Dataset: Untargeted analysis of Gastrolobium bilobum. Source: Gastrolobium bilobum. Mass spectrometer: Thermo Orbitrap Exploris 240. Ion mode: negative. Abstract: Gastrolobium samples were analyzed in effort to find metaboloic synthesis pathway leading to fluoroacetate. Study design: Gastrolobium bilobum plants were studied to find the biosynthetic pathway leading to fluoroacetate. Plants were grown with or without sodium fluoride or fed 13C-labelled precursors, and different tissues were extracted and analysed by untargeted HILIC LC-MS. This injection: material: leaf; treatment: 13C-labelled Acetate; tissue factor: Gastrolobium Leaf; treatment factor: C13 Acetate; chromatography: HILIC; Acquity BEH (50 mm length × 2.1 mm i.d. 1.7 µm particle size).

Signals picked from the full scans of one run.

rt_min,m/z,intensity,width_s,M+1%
3.67,100.938,5.5e4,1,-
3.67,144.931,5.3e4,3,-
3.68,93.008,4.0e5,5,-
3.68,227.061,5.0e4,4,-
3.69,144.931,5.7e4,1,-
3.70,100.938,5.8e4,1,-
3.71,68.996,6.2e4,6,-
3.71,91.010,8.2e4,2,-
3.72,144.916,5.3e4,2,-
3.72,130.940,7.5e4,5,-
3.72,144.931,5.7e4,1,-
3.72,68.996,6.3e4,1,-
3.72,227.060,6.0e4,3,-
3.72,115.921,3.9e5,13,-
3.74,100.929,5.5e4,3,-
3.74,144.916,5.3e4,2,-
3.76,115.921,3.8e5,2,-
3.76,128.929,9.4e4,14,-
3.77,144.916,6.0e4,1,-
3.77,100.929,6.2e4,2,-
